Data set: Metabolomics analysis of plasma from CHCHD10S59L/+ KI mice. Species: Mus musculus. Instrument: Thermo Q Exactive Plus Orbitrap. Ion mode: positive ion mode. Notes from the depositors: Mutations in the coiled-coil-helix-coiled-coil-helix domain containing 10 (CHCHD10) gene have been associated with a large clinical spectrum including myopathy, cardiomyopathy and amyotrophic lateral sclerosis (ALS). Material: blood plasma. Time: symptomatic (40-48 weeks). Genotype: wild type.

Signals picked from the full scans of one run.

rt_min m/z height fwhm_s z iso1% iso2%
4.42 432.233 9.0e5 12 1 28 -
4.42 221.111 8.1e5 9 - - -
4.42 321.218 1.0e6 5 1 20 -
4.43 434.260 3.4e5 6 1 23 -
4.43 256.191 3.1e5 9 1 17 -
4.44 74.061 6.9e5 40 - - -
4.47 342.141 9.1e5 4 - - -
4.47 364.123 3.1e5 5 1 12 -
4.49 434.248 2.6e5 10 - - -
4.50 323.165 3.9e5 7 - - -
4.52 243.171 4.3e5 11 - - -
4.54 348.266 5.5e5 8 1 23 -
4.55 420.233 3.7e5 9 1 26 -
4.56 243.073 3.3e5 5 - - -
4.56 301.286 3.0e5 6 - - -
4.58 70.066 6.4e5 39 - - -
4.59 342.141 9.5e5 2 1 13 -
4.60 454.391 2.8e5 6 1 30 -
4.61 520.334 5.5e5 7 1 30 -
4.63 74.061 6.5e5 19 - - -
4.63 60.057 3.9e5 3 - - -
4.64 167.049 9.9e5 8 1 6 5
4.65 127.026 1.3e6 7 - - -
4.65 448.343 3.7e5 7 - - -
4.65 108.012 1.7e6 7 - - -
4.65 376.052 5.8e5 8 1 8 15
4.65 744.557 3.0e5 11 - - -
4.65 303.949 2.5e5 12 - - -
4.66 501.067 1.1e6 7 1 13 -
4.66 626.083 9.0e5 7 - - -
4.66 127.022 4.7e5 7 - - -
4.66 751.099 4.1e5 7 - - -
4.67 251.037 1.9e6 7 - - -
4.67 773.081 2.7e5 11 - - -
4.67 128.027 3.7e5 7 - - -
4.68 142.087 3.7e5 7 1 11 -
4.69 254.095 6.3e5 1 - - -
4.69 170.118 6.2e5 2 - - -
4.69 325.250 4.3e5 2 1 19 -
4.69 305.134 3.4e5 2 - - -
4.69 180.087 3.3e5 2 - - -
4.70 330.203 4.0e5 1 - - -
4.70 126.008 3.3e5 2 - - -
4.74 74.072 6.1e5 1 - - -
4.75 428.375 1.5e6 7 1 30 -
4.78 128.082 5.0e5 6 1 9 -
4.79 74.072 1.8e6 6 - - -
4.79 124.087 4.7e5 67 - - -
4.81 351.138 3.1e5 7 - - -
4.82 188.103 3.8e5 6 - - -
4.83 112.076 5.3e5 10 - - -
4.85 364.122 5.0e5 1 1 14 -
4.86 112.076 5.5e5 2 - - -
4.86 156.102 6.5e5 7 - - -
4.88 112.076 5.2e5 4 - - -
4.88 218.114 3.3e5 6 - - -
4.89 71.069 2.6e5 7 - - -
4.90 325.250 4.9e5 2 1 25 -
4.90 296.259 2.8e5 2 - - -
4.90 342.141 2.0e6 2 1 11 -
4.90 364.122 4.8e5 2 1 16 -
4.93 424.344 1.9e6 7 1 29 -
4.94 74.061 5.3e5 2 - - -
4.96 373.205 1.3e6 7 - - -
4.96 375.202 4.3e5 7 1 28 -
4.98 102.092 5.9e5 2 - - -
4.98 374.209 3.7e5 6 - - -
4.98 186.088 2.7e5 9 - - -
4.99 102.092 5.6e5 2 - - -
5.01 174.149 1.5e6 6 1 10 -
5.01 61.041 7.2e5 1 - - -
5.02 102.092 4.8e5 1 - - -
5.03 216.070 6.7e5 5 - - -
5.03 209.096 5.1e5 5 - - -
5.05 140.082 4.8e5 6 1 10 -
5.05 715.369 2.9e5 12 - - -
5.07 114.092 5.6e5 7 - - -
5.07 75.101 3.8e5 6 - - -
5.07 245.093 2.8e5 8 1 20 -
5.08 398.328 1.4e6 9 1 26 -
5.11 114.067 9.9e5 49 - - -
5.11 699.374 4.9e5 13 - - -
5.11 439.343 3.9e5 13 - - -
5.12 111.056 9.2e5 21 - - -
5.14 242.176 8.2e5 6 - - -
5.14 396.312 3.7e5 6 1 29 -
5.14 322.131 5.9e5 19 - - -
5.15 271.202 4.5e5 56 - - -
5.15 61.041 7.6e5 55 - - -
5.16 300.193 2.6e5 9 1 21 -
5.16 289.101 6.3e5 7 1 21 -
5.19 325.250 4.6e5 10 1 20 -
5.21 114.092 5.6e5 10 - - -
5.21 370.296 1.3e6 6 1 25 -
5.23 188.129 3.2e5 10 - - -
5.25 267.146 5.3e5 7 - - -
5.25 564.361 3.5e5 6 1 31 -
5.26 364.123 7.8e5 3 1 16 -
5.26 180.087 3.3e5 1 - - -
5.27 99.092 4.4e5 6 - - -
